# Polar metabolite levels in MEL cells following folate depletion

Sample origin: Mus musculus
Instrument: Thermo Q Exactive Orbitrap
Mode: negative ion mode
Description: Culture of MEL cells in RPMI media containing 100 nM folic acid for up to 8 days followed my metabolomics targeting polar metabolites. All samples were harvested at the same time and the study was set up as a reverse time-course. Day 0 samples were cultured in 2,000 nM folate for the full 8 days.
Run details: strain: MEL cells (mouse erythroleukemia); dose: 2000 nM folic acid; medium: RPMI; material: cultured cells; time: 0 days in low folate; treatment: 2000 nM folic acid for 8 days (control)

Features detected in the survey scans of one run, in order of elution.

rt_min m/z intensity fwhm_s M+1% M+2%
19.16 966.352 4.3e5 26 - -
19.16 454.353 4.0e5 20 - -
19.16 354.893 3.8e5 16 - -
19.16 211.953 3.7e5 27 - -
19.16 183.984 3.6e5 21 - -
19.16 951.696 3.6e5 20 - -
19.16 420.866 3.5e5 28 - -
19.16 726.782 3.3e5 26 - -
19.16 601.806 2.7e5 33 - -
19.16 76.199 2.6e5 28 - -
19.16 188.956 2.2e5 28 - -
19.16 743.262 2.0e5 11 - -
19.16 253.928 2.0e5 34 - -
19.16 100.952 1.7e5 34 - -
19.16 417.861 1.4e5 18 - -
19.16 147.030 1.3e5 104 - -
19.19 779.766 2.6e5 26 - -
19.21 202.953 3.2e5 26 - -
19.23 122.963 5.0e5 20 - -
19.23 100.982 4.0e5 16 - -
19.23 168.962 3.4e5 34 - -
19.23 419.868 3.4e5 24 - -
19.23 344.879 2.3e5 44 - -
19.23 296.920 2.2e5 13 - -
19.23 334.870 2.1e5 13 - -
19.23 189.010 1.9e5 33 - -
19.23 99.009 1.7e5 71 - -
19.23 782.082 1.6e5 17 - -
19.23 401.133 1.6e5 7 - -
19.26 99.007 3.8e5 33 - -
19.26 386.882 3.7e5 35 - -
19.26 134.973 3.5e5 37 - -
19.26 190.955 2.9e5 41 - -
19.26 852.724 2.8e5 20 - -
19.26 364.875 2.4e5 16 - -
19.26 439.864 2.2e5 40 - -
19.26 293.920 2.0e5 31 - -
19.26 409.868 1.7e5 13 - -
19.26 655.794 1.4e5 10 - -
19.28 452.854 2.6e5 11 - -
19.28 356.886 1.9e5 13 - -
19.28 397.861 1.6e5 20 - -
19.31 311.892 2.5e5 41 - -
19.31 644.789 1.9e5 4 - -
19.31 122.923 1.6e5 14 - -
19.31 303.903 1.6e5 16 - -
19.31 401.085 1.3e5 11 - -
19.31 122.932 1.2e5 17 - -
19.31 768.743 1.1e5 10 - -
19.33 538.821 2.0e5 33 - -
19.33 462.850 1.6e5 11 - -
19.33 188.957 1.6e5 9 - -
19.33 294.736 1.1e5 9 - -
19.33 418.868 1.1e5 14 - -
19.35 266.930 4.1e5 33 - -
19.35 366.886 3.1e5 17 - -
19.35 188.872 1.4e5 13 - -
19.35 250.921 1.1e5 16 - -
19.35 229.049 1.0e5 11 - -
19.38 228.958 2.5e5 35 - -
19.38 291.896 2.0e5 48 - -
19.38 123.014 1.4e5 16 - -
19.38 228.819 1.3e5 16 - -
19.38 101.013 1.0e5 19 - -
19.38 611.802 9.9e4 10 - -
19.40 200.958 4.5e5 30 - -
19.40 372.895 3.4e5 50 - -
19.40 450.843 2.0e5 10 - -
19.40 246.930 1.6e5 14 - -
19.40 724.091 1.4e5 7 - -
19.40 101.020 1.3e5 11 - -
19.40 232.925 1.1e5 6 - -
19.42 134.986 2.3e5 22 - -
19.42 328.880 2.0e5 17 - -
19.42 250.940 1.0e5 7 - -
19.42 100.953 8.9e4 13 - -
19.42 737.759 6.7e4 10 - -
19.45 779.736 2.0e5 16 - -
19.45 222.916 1.9e5 26 - -
19.45 332.902 1.7e5 19 - -
19.45 100.991 9.8e4 10 - -
19.45 914.030 9.1e4 9 - -
19.45 286.923 8.7e4 13 - -
19.47 587.800 2.6e5 10 - -
19.47 100.989 2.5e5 16 - -
19.47 746.749 2.4e5 10 - -
19.47 726.753 2.3e5 14 - -
19.47 567.804 2.2e5 7 - -
19.47 799.732 1.8e5 10 - -
19.47 759.415 1.3e5 11 - -
19.47 832.717 1.3e5 9 - -
19.47 885.701 1.2e5 6 - -
19.47 905.697 1.1e5 9 - -
19.47 865.379 9.5e4 9 - -
19.50 620.787 3.6e5 13 - -
19.50 640.783 2.8e5 11 - -
19.50 693.767 2.5e5 14 35 -
19.50 122.964 2.5e5 7 - -
19.50 409.358 1.5e5 11 - -
19.50 356.376 1.5e5 6 - -
19.50 432.875 7.3e4 9 - -
19.50 234.945 5.2e4 9 - -
19.52 840.707 4.2e5 10 - -
19.52 734.740 2.8e5 10 - -
19.52 342.884 2.8e5 11 - -
19.52 946.672 2.6e5 10 - -
19.52 673.771 2.5e5 13 - -
19.52 461.838 1.6e5 10 - -
19.52 681.759 1.4e5 6 - -
19.52 701.754 1.4e5 6 - -
19.52 668.766 1.1e5 11 - -
19.52 870.703 7.2e4 6 - -
19.52 100.959 6.9e4 19 - -
19.52 514.821 6.2e4 7 - -
19.52 454.841 5.7e4 7 - -
19.52 178.976 5.7e4 13 - -
19.52 129.056 4.3e4 25 - -
19.54 156.944 2.5e5 24 - -
19.54 500.826 2.1e5 9 - -
19.54 116.929 1.9e5 19 - -
19.54 180.959 1.8e5 27 - -
19.54 293.899 1.8e5 7 - -
19.54 648.770 1.5e5 6 - -
19.54 595.787 1.2e5 7 38 -
19.54 253.907 1.1e5 12 - -
19.54 754.738 1.0e5 7 - -
19.54 359.871 9.7e4 7 - -
19.54 564.798 9.1e4 6 - -
19.54 376.372 8.7e4 11 - -
19.54 101.981 8.5e4 19 - -
19.54 469.826 7.9e4 7 - -
19.54 893.689 4.6e4 6 - -
19.54 494.833 4.2e4 7 - -
19.57 363.861 3.7e5 9 21 -
19.57 284.899 3.1e5 12 - -
19.57 383.857 3.1e5 9 - -
19.57 856.680 1.8e5 7 - -
19.57 750.716 1.6e5 9 - -
19.57 302.891 1.1e5 17 - -
19.57 575.791 9.6e4 6 - -
19.57 689.745 9.6e4 6 - -
19.57 392.882 9.0e4 9 - -
19.57 684.744 6.3e4 6 - -
19.57 123.902 5.2e4 16 - -
19.59 538.781 4.6e5 9 - -
19.59 424.830 3.5e5 9 - -
19.59 644.748 3.0e5 9 - -
19.59 288.896 3.0e5 12 - -
19.59 578.775 2.7e5 9 - -
19.59 286.917 1.3e5 10 - -
19.59 872.655 1.1e5 6 - -
19.59 326.910 9.0e4 10 - -
19.59 204.923 8.5e4 10 - -
19.59 388.869 8.1e4 9 - -
19.59 540.780 6.5e4 7 - -
19.59 328.889 6.0e4 12 - -
19.59 344.853 4.2e4 10 - -
19.62 371.848 2.3e5 7 - -
19.62 660.722 1.8e5 7 - -
19.62 594.749 1.6e5 9 - -
19.62 766.690 1.5e5 6 - -
19.62 391.844 1.4e5 7 - -
19.62 782.663 1.2e5 7 - -
19.62 516.800 1.2e5 9 - -
19.62 474.808 9.7e4 9 - -
19.62 888.629 7.1e4 6 - -
19.62 138.947 6.9e4 22 - -
19.62 493.787 6.7e4 6 - -
19.62 266.914 6.2e4 7 - -
19.62 180.933 5.9e4 17 - -
19.62 143.035 3.8e4 12 - -
19.64 554.757 3.5e5 9 - -
19.64 222.924 1.8e5 13 - -
19.64 220.945 1.7e5 13 - -
19.64 532.774 1.3e5 9 - -
19.64 610.725 1.1e5 6 - -
19.64 379.835 9.3e4 7 - -
19.64 238.890 9.1e4 13 - -
19.64 490.782 9.0e4 9 - -
19.64 322.897 7.4e4 10 - -
19.64 388.854 7.0e4 9 - -
19.64 348.876 6.4e4 7 - -
19.64 410.836 6.2e4 7 - -
19.64 309.874 5.1e4 13 - -
19.66 304.871 4.3e5 13 - -
19.66 488.784 4.0e5 7 - -
19.66 570.731 3.1e5 7 - -
19.66 676.698 1.7e5 7 - -
19.66 440.804 1.7e5 7 37 -
19.66 282.904 1.7e5 15 - -
19.66 187.935 1.5e5 13 - -
19.66 692.672 1.4e5 7 - -
19.66 116.955 1.3e5 17 - -
19.66 456.778 8.9e4 6 - -
19.66 572.729 8.5e4 9 - -
19.66 116.956 7.3e4 6 - -
19.66 404.842 6.5e4 10 - -
19.66 670.686 6.1e4 6 - -
19.66 300.874 4.5e4 15 - -
19.69 95.986 5.1e5 7 - -
19.69 504.758 2.9e5 9 - -
19.69 216.932 2.0e5 20 - -
19.69 244.932 1.6e5 19 - -
19.69 548.748 1.5e5 9 - -
19.69 426.810 1.4e5 9 - -
19.69 202.941 1.0e5 15 - -
19.69 506.756 9.9e4 10 - -
19.69 708.645 9.1e4 6 - -
19.69 626.699 8.7e4 7 - -
19.69 269.881 6.5e4 12 - -
19.69 550.746 5.6e4 6 - -
19.69 346.823 4.6e4 10 - -
19.69 325.848 4.4e4 15 - -
19.69 406.825 3.7e4 16 - -
19.69 99.020 2.6e4 9 - -
19.71 586.705 2.8e5 9 - -
19.71 161.958 2.3e5 22 - -
19.71 564.723 2.2e5 9 - -
19.71 238.898 8.5e4 20 - -
19.71 686.664 8.3e4 6 - -
19.71 724.620 7.1e4 9 - -
19.71 566.721 6.7e4 13 - -
19.71 642.672 6.6e4 7 - -
19.71 364.850 6.1e4 10 - -
19.71 360.838 5.4e4 13 - -
19.71 360.826 5.0e4 15 - -
19.71 542.739 4.7e4 9 - -
19.71 420.816 4.3e4 17 - -
19.71 93.035 2.8e4 9 - -
19.74 400.791 3.3e5 15 - -
19.74 520.732 2.7e5 12 - -
19.74 442.784 2.6e5 13 - -
19.74 602.679 2.2e5 12 - -
19.74 404.827 2.2e5 12 - -
19.74 298.878 1.4e5 25 - -
19.74 522.729 1.3e5 7 - -
19.74 140.946 1.2e5 15 - -
19.74 98.025 1.0e5 73 - -
19.74 588.703 9.2e4 9 - -
19.74 158.951 8.9e4 17 - -
19.74 224.884 7.3e4 23 - -
19.74 306.869 6.9e4 13 - -
19.74 198.963 5.9e4 15 - -
19.74 862.533 5.4e4 13 - -
19.74 504.783 5.3e4 16 - -
19.74 324.857 5.2e4 16 - -
19.74 484.736 5.1e4 12 - -
19.74 704.636 4.3e4 7 - -
19.74 644.672 3.9e4 7 - -
19.76 282.888 1.7e5 23 - -
19.76 139.945 1.3e5 25 - -
19.76 96.978 1.3e5 76 - -
19.76 180.953 1.2e5 23 - -
19.76 318.865 1.1e5 20 - -
19.76 604.677 1.0e5 12 - -
19.76 702.638 8.9e4 10 - -
19.76 203.909 8.1e4 9 - -
19.76 444.782 7.9e4 13 - -
19.76 658.646 6.1e4 9 - -
19.76 278.878 6.0e4 16 - -
19.76 222.912 5.5e4 9 - -
19.76 878.507 4.9e4 12 - -
19.76 436.791 4.9e4 25 - -
19.76 664.680 4.9e4 9 - -
19.76 358.858 4.8e4 9 - -
19.76 407.794 3.1e4 9 - -
19.76 224.890 3.1e4 23 - -
19.76 171.067 2.6e4 10 - -
19.79 536.705 2.2e5 13 - -
19.79 582.695 1.2e5 16 - -
19.79 285.855 1.1e5 13 - -
19.79 538.704 1.1e5 13 - -
19.79 236.919 9.3e4 13 - -
19.79 280.851 9.0e4 17 - -
19.79 160.956 8.1e4 7 - -
19.79 740.593 7.6e4 10 - -
19.79 376.812 5.9e4 22 - -
19.79 184.936 4.5e4 20 - -
19.79 682.655 3.6e4 9 - -
19.79 235.122 3.4e4 49 - -
19.79 418.821 3.2e4 10 - -
19.79 161.005 3.2e4 25 - -
19.79 202.908 3.1e4 13 - -
19.81 580.697 3.0e5 13 - -
19.81 422.799 1.9e5 22 - -
19.81 362.797 9.9e4 20 - -
19.81 380.824 7.6e4 13 - -
19.81 680.655 7.6e4 15 - -
19.81 720.609 7.0e4 17 - -
19.81 742.592 6.6e4 9 - -
19.81 154.909 6.4e4 9 - -
19.81 600.667 6.2e4 14 - -
19.81 560.713 6.0e4 17 - -
19.81 112.963 5.6e4 17 - -
19.81 120.962 5.5e4 28 - -
19.81 840.551 5.4e4 13 - -
19.81 676.620 5.1e4 25 - -
19.81 239.141 3.6e4 9 - -
19.81 642.698 3.3e4 10 - -
19.83 458.758 4.8e5 23 5 37
19.83 118.964 3.3e5 32 - -
19.83 618.654 2.4e5 15 - -
19.83 340.815 1.3e5 20 38 -
19.83 620.652 1.3e5 12 - -
19.83 558.715 1.3e5 17 - -
19.83 400.817 1.1e5 20 - -
19.83 117.002 9.7e4 28 - -
19.83 554.679 9.6e4 20 - -
19.83 382.845 9.5e4 19 - -
19.83 500.709 8.8e4 16 - -
19.83 115.976 8.8e4 26 - -
19.83 772.543 8.6e4 13 - -
19.83 756.568 8.4e4 12 - -
19.83 194.908 7.2e4 25 - -
19.83 316.850 6.9e4 10 - -
19.83 674.620 5.5e4 13 - -
19.83 894.480 5.3e4 22 - -
19.83 194.937 5.3e4 29 - -
19.83 157.941 4.5e4 29 - -
19.83 244.894 4.4e4 22 - -
19.83 114.926 3.8e4 17 - -
19.83 161.017 3.7e4 32 - -
19.83 154.968 2.1e4 25 - -
19.86 596.670 3.5e5 19 15 53
19.86 634.628 2.5e5 19 - -
19.86 116.955 2.3e5 13 - -
19.86 199.909 2.1e5 29 - -
19.86 520.757 1.6e5 20 - -
19.86 614.644 1.5e5 20 - -
19.86 155.919 1.4e5 26 - -
19.86 734.585 1.2e5 16 - -
19.86 718.611 9.4e4 16 - -
19.86 116.926 9.3e4 25 - -
19.86 658.672 8.3e4 16 - -
19.86 576.687 8.0e4 17 - -
19.86 516.683 7.7e4 17 - -
19.86 418.764 7.4e4 14 - -
19.86 158.912 7.1e4 26 - -
19.86 179.930 6.7e4 17 - -
19.86 154.921 6.1e4 28 - -
19.86 202.902 6.0e4 25 - -
19.86 116.967 5.6e4 22 - -
19.86 858.524 5.3e4 13 - -
19.86 758.567 5.2e4 19 - -
19.86 598.733 5.1e4 16 - -
19.86 896.480 4.4e4 14 - -
19.86 236.982 4.1e4 22 - -
19.86 217.920 4.0e4 19 - -
19.86 116.974 3.3e4 26 - -
19.86 622.651 3.1e4 14 - -
19.86 838.540 3.0e4 16 - -
19.86 154.980 2.9e4 19 - -
19.86 439.778 2.8e4 17 - -
19.86 842.550 2.5e4 10 - -
19.88 398.819 3.9e5 19 - -
19.88 161.953 3.5e5 32 - -
19.88 177.932 3.4e5 25 - -
19.88 536.731 3.0e5 17 - -
19.88 116.964 2.6e5 34 - -
19.88 116.963 2.3e5 32 - -
19.88 218.915 2.0e5 23 - -
19.88 114.981 1.8e5 29 - -
19.88 636.626 1.4e5 23 - -
19.88 378.771 1.2e5 20 - -
19.88 696.630 1.1e5 17 33 68
19.88 636.690 1.1e5 17 - -
19.88 340.831 1.0e5 28 - -
19.88 116.919 8.9e4 17 - -
19.88 150.947 8.8e4 31 - -
19.88 174.925 8.1e4 23 - -
19.88 714.602 6.3e4 17 52 -
19.88 620.716 6.0e4 16 - -
19.88 790.515 5.6e4 15 - -
19.88 856.525 5.3e4 16 - -
19.88 874.497 5.1e4 22 - -
19.88 586.678 4.9e4 16 - -
19.88 836.543 4.8e4 16 - -
19.88 134.926 4.5e4 28 - -
19.88 370.807 4.2e4 25 - -
19.88 638.625 4.0e4 17 - -
19.88 232.893 3.9e4 20 - -
19.88 339.201 3.8e4 19 - -
19.88 578.690 3.5e4 23 - -
19.88 818.569 3.3e4 23 - -
19.88 228.849 2.7e4 15 - -
19.91 240.858 3.4e5 23 - -
19.91 232.906 2.7e5 29 - -
19.91 196.927 1.9e5 26 - -
19.91 552.679 1.8e5 17 - -
19.91 314.852 1.7e5 29 - -
19.91 538.729 1.4e5 19 - -
19.91 98.949 1.3e5 23 - -
19.91 158.971 1.2e5 19 - -
19.91 150.960 1.1e5 44 - -
19.91 674.648 1.0e5 17 - -
19.91 568.654 9.8e4 16 - -
19.91 396.798 8.4e4 25 - -
19.91 712.603 8.4e4 19 - -
19.91 154.922 8.1e4 23 - -
19.91 434.738 6.2e4 19 - -
